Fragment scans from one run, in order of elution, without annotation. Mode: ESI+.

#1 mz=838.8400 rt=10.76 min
m/e,norm. int.
90.9767,2313
158.9643,4236
226.9515,10000
227.9551,380
294.9382,461
362.9265,2247
430.9137,1843

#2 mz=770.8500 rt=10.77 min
m/e,norm. int.
90.9767,3596
158.9642,4275
226.9516,10000
227.9550,307
294.9382,349
362.9268,2092
430.9142,1069

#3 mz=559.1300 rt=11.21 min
m/e,norm. int.
81.0697,334
82.9450,561
88.9576,275
90.9767,2305
105.1315,286
135.0029,445
135.8243,302
138.0995,279
158.9638,1209
218.9199,1626
226.9520,1095
401.7174,356
527.9128,324
553.2452,352
559.1335,10000

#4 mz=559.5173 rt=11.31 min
m/e,norm. int.
81.0703,86
90.9766,138
112.0749,70
135.0028,275
158.9641,106
183.1169,78
226.9514,80
559.5171,10000

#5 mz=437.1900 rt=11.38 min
m/e,norm. int.
80.9480,2720
89.0600,828
90.9767,2529
107.9668,1884
116.0529,4165
133.0860,702
158.9645,915
172.1156,10000
204.0875,1494
216.9231,1539
226.9509,403
233.0274,393
236.0602,913
239.1494,714
437.1925,8296

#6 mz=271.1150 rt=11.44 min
m/e,norm. int.
90.9766,383
96.8886,252
104.0078,309
124.0873,717
131.1266,301
135.0029,3020
148.0871,1370
149.0714,589
162.9982,1189
184.8894,2059
189.1144,581
229.1446,500
230.1406,6699
231.1243,3345
238.9205,339
254.2484,2303
271.1152,10000

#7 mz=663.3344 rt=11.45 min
m/e,norm. int.
80.9483,194
87.0441,1245
90.9768,785
107.9668,290
117.0911,320
158.9646,235
216.9234,200
243.9422,187
276.2032,164
301.2139,204
383.1417,503
439.2036,1027
440.2058,456
495.2672,1749
496.2686,554
543.3847,979
544.3892,284
551.3323,1032
552.3300,573
607.3988,195
608.3973,197
663.3375,10000

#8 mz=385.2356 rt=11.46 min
m/e,norm. int.
80.9482,451
90.9768,1787
104.0082,509
107.9669,10000
147.0146,489
181.9495,1672
359.1765,482
385.2392,5771

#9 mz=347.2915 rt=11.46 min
m/e,norm. int.
228.1397,415
261.1100,448
272.9670,427
347.2914,10000

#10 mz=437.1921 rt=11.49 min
m/e,norm. int.
80.9482,2913
89.0597,1121
90.9769,3037
107.9672,1820
133.0860,880
147.0136,240
158.9642,1746
172.0502,209
184.8893,231
195.1229,390
216.9231,2815
226.9516,1109
233.0256,827
239.1495,377
243.9414,1048
284.8126,246
425.9424,243
437.1929,10000

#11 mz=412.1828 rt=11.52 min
m/e,norm. int.
80.9481,490
82.9453,402
90.9767,2056
107.9669,4182
115.0750,387
116.0529,4678
117.0563,1636
118.0490,1766
119.0522,384
148.1318,337
172.1156,4348
173.1194,2484
174.1115,3069
175.1146,511
175.9537,370
204.0879,527
206.0832,684
371.1628,10000
372.1667,2534

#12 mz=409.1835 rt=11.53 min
m/e,norm. int.
89.0421,382
116.0530,8052
117.0569,442
172.1157,10000
173.1192,1189
204.0878,2281
205.0910,322

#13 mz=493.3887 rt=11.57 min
m/e,norm. int.
87.0444,874
90.9768,1350
158.9643,279
162.9988,314
165.0893,204
357.1468,770
404.3185,235
493.3879,10000

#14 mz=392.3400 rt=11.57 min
m/e,norm. int.
80.9482,457
89.0421,308
89.0599,1375
90.9768,670
116.0530,7090
128.1433,301
129.9877,1301
149.0236,594
151.0969,1711
172.1157,10000
204.0873,2198
217.1361,335

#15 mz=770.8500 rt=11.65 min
m/e,norm. int.
90.9768,3442
158.9643,4495
226.9519,10000
294.9396,464
362.9264,2220
430.9149,915

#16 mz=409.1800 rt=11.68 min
m/e,norm. int.
80.9482,702
82.0029,368
90.9770,453
102.0447,343
116.0531,8970
117.0556,387
156.1386,761
172.1158,10000
173.1193,1436
204.0886,2507

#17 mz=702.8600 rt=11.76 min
m/e,norm. int.
87.0442,563
90.9768,3528
158.9643,5552
226.9519,10000
227.9557,356
294.9386,418
362.9269,1844
430.9141,416

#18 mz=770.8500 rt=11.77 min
m/e,norm. int.
90.9767,3604
158.9643,5073
226.9518,10000
227.9554,373
294.9396,447
362.9270,2035
430.9140,934

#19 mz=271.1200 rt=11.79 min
m/e,norm. int.
90.9766,697
104.1342,380
124.0876,1202
135.0031,9190
136.0064,706
148.0870,657
149.0709,418
162.9981,2199
184.8887,577
185.0272,374
225.1095,818
230.1405,10000
231.1249,3618
254.2483,1848

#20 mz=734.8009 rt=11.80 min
m/e,norm. int.
90.9767,4531
158.9644,5645
226.9518,10000
362.9256,1487

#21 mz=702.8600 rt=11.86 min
m/e,norm. int.
87.0445,369
90.9767,3525
158.9643,4792
226.9518,10000
227.9548,425
294.9388,397
362.9268,1603
430.9142,444
669.4268,516
669.9319,356

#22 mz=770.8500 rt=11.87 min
m/e,norm. int.
90.9767,3857
158.9643,5298
226.9518,10000
227.9554,428
294.9402,442
362.9267,2336
430.9138,1285

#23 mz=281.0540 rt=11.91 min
m/e,norm. int.
87.9445,1700
91.0573,1875
145.9632,1698
266.9992,10000
281.0513,3176

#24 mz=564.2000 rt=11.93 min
m/e,norm. int.
90.9766,943
107.9667,709
158.9645,369
281.2945,3052
282.2790,8364
299.3054,1902
309.3264,3320
310.3100,10000
327.3370,1675

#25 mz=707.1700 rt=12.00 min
m/e,norm. int.
87.0440,370
90.9765,369
91.9265,292
97.0641,248
148.8571,258
158.9644,293
162.9980,435
187.1015,268
230.9857,500
264.9992,278
298.9730,485
327.0732,269
355.8033,293
495.2650,1718
551.3260,356
607.3892,544
707.1700,10000

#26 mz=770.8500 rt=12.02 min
m/e,norm. int.
90.9767,3398
158.9643,4971
226.9517,10000
227.9557,509
294.9395,464
362.9269,2031
430.9138,1121

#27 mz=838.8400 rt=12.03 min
m/e,norm. int.
87.0441,612
90.9766,2703
158.9643,4187
226.9516,10000
227.9556,413
294.9391,787
362.9267,2534
430.9145,2399

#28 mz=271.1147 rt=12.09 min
m/e,norm. int.
90.9767,289
124.0870,363
135.0029,6865
148.0864,728
149.0706,278
162.9980,1548
189.1137,350
225.1113,241
230.1406,4729
231.1240,1223
254.2477,1316
271.1151,10000

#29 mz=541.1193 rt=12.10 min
m/e,norm. int.
90.9762,321
101.0035,257
133.9580,271
162.9981,528
178.0731,268
184.8891,1184
196.7887,217
200.9519,280
252.8768,363
256.2635,439
269.8675,305
283.2607,316
311.2928,602
320.8625,256
336.9885,292
541.1212,10000

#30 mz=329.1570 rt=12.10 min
m/e,norm. int.
83.0605,356
90.9767,2223
91.9276,307
107.9668,2401
124.0869,2085
165.1137,2279
166.0979,1181
175.9549,345
184.8265,227
207.1239,4719
254.7345,212
283.1526,431
329.1569,10000

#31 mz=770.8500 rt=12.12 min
m/e,norm. int.
90.9767,3137
158.9642,4795
226.9517,10000
227.9545,450
294.9379,422
362.9263,2394
430.9136,947

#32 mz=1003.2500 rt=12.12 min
m/e,norm. int.
90.9768,3027
91.0575,2932
91.9270,739
116.9554,761
158.9646,2644
167.0553,762
226.9519,3044
287.0078,802
294.0378,718
299.0623,1019
306.0991,646
361.0251,1069
546.2295,677
598.3432,939
635.3113,789
674.7115,764
876.1227,862
1003.2452,10000

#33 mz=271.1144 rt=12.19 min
m/e,norm. int.
90.9765,209
124.0870,466
135.0029,6079
148.0866,374
148.1513,198
162.9979,1584
184.8898,227
189.1139,243
230.1399,5034
231.1241,2238
254.2475,1001
271.1148,10000

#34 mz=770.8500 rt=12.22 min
m/e,norm. int.
90.9767,3105
158.9642,4888
226.9516,10000
227.9553,354
294.9378,332
362.9263,2103
430.9148,1191

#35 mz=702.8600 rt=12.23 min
m/e,norm. int.
90.9767,3794
158.9641,5557
226.9516,10000
227.9551,457
294.9377,559
362.9263,1843
430.9134,452

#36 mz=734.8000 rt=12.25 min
m/e,norm. int.
90.9767,3894
158.9643,4614
226.9516,10000
362.9256,1693

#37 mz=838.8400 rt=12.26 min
m/e,norm. int.
87.0442,378
90.9767,2576
158.9642,4231
226.9517,10000
227.9555,376
294.9379,530
362.9266,2412
430.9135,1958

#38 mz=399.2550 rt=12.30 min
m/e,norm. int.
83.0857,2260
98.9845,974
101.0962,4549
143.0103,773
156.1391,459
199.0728,10000
200.0755,725
293.7794,518
299.1614,2418
300.1647,768
311.2940,1949
358.1517,741

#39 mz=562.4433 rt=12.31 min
m/e,norm. int.
90.9767,2590
155.0281,263
158.9640,1556
226.9521,429
334.2355,301
335.2412,333
537.5491,348
539.3201,299
562.4460,10000

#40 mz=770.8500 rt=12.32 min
m/e,norm. int.
90.9767,3450
158.9642,4802
226.9518,10000
227.9552,369
294.9377,410
362.9268,2134
430.9148,1068

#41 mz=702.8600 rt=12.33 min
m/e,norm. int.
90.9767,4036
158.9643,5312
226.9517,10000
227.9554,490
294.9378,440
362.9265,2037
430.9140,505

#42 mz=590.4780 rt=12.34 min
m/e,norm. int.
82.9448,140
90.9769,528
116.9015,124
120.0626,117
158.9639,218
197.8805,117
218.9203,256
226.9526,270
318.9934,145
590.4769,10000

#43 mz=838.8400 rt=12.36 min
m/e,norm. int.
87.0442,494
90.9767,2703
158.9643,4509
226.9516,10000
294.9395,437
362.9264,2646
430.9137,1735

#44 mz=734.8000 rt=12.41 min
m/e,norm. int.
90.9767,4180
158.9641,5322
226.9517,10000
294.9381,315
362.9255,1803

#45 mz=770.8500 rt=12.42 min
m/e,norm. int.
90.9767,3318
158.9642,4868
226.9517,10000
227.9556,430
294.9378,465
362.9267,2253
430.9142,1000

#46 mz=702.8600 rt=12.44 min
m/e,norm. int.
90.9767,4033
158.9642,5449
226.9517,10000
227.9552,430
294.9375,488
362.9267,1914
430.9131,466

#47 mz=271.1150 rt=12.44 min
m/e,norm. int.
90.9766,346
91.9278,220
124.0867,230
135.0028,5449
148.0865,632
149.0713,564
162.9979,1255
184.8886,210
189.1133,324
225.1107,247
230.1401,4136
231.1236,1943
254.2469,812
271.1151,10000

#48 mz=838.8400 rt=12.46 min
m/e,norm. int.
87.0444,353
90.9767,2788
158.9642,4700
226.9517,10000
294.9383,537
362.9266,2812
430.9142,2080

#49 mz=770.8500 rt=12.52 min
m/e,norm. int.
90.9767,3813
158.9642,5156
226.9517,10000
227.9558,413
294.9384,407
362.9267,2234
430.9129,895

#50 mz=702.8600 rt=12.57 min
m/e,norm. int.
90.9767,3921
158.9642,5161
226.9516,10000
227.9546,385
294.9384,532
362.9268,1885
430.9135,592

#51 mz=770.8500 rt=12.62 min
m/e,norm. int.
90.9767,3547
158.9642,5200
226.9517,10000
227.9549,421
294.9387,476
362.9266,2408
430.9144,1036

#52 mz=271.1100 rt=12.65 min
m/e,norm. int.
75.0404,390
90.9766,630
124.0870,560
135.0028,10000
136.0070,407
148.0866,627
149.0713,571
162.9980,3408
171.1117,417
179.1889,409
184.8896,423
188.1532,368
189.1137,381
213.1130,393
225.1110,807
230.1403,8319
231.1249,2770
254.2475,864

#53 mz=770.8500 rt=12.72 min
m/e,norm. int.
90.9767,3577
158.9642,4958
226.9517,10000
227.9548,420
294.9396,436
362.9267,2158
430.9139,1022

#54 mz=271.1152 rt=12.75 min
m/e,norm. int.
90.9767,323
103.9039,159
124.0872,279
135.0029,4736
136.0061,168
148.0868,649
149.0709,225
162.9980,1572
184.8885,250
208.8738,148
214.9219,168
222.2425,152
225.1113,255
230.1403,4209
231.1244,1680
254.2472,671
271.1147,10000

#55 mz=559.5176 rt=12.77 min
m/e,norm. int.
82.0876,86
90.9767,178
91.8933,79
135.0031,95
135.9658,73
158.9645,130
162.9979,156
226.9525,115
325.9597,73
336.8031,83
342.9152,78
373.7156,78
407.7558,83
519.2610,2306
559.5174,10000

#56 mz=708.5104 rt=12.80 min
m/e,norm. int.
90.9767,364
158.9646,654
216.9233,341
226.9510,1088
327.0772,1086
383.1411,2484
384.1430,960
439.2033,5312
440.2058,1881
495.2657,10000
496.2694,3586
551.3292,4451
552.3319,1975
607.3907,3889
608.3950,2678
663.4543,3584
664.4565,2094

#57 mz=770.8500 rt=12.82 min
m/e,norm. int.
90.9767,3171
158.9642,4595
226.9517,10000
227.9547,310
294.9379,407
362.9267,2090
430.9128,886

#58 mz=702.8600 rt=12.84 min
m/e,norm. int.
87.0442,464
90.9767,3809
158.9642,4868
226.9516,10000
227.9551,383
294.9377,564
362.9265,1948
430.9142,515

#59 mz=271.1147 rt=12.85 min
m/e,norm. int.
90.9762,336
124.0870,270
135.0029,5791
148.0866,693
149.0704,228
162.9981,1212
184.8889,249
225.1101,255
230.1402,4512
231.1237,1887
254.2475,714
271.1149,10000

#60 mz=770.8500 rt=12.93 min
m/e,norm. int.
90.9767,3740
158.9642,5122
226.9516,10000
227.9557,406
294.9381,391
362.9262,2123
430.9131,970

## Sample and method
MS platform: Q Exactive
Method: positive mode
Run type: blank
Dataset: Marine DOM Hawaii K-Bay Survey
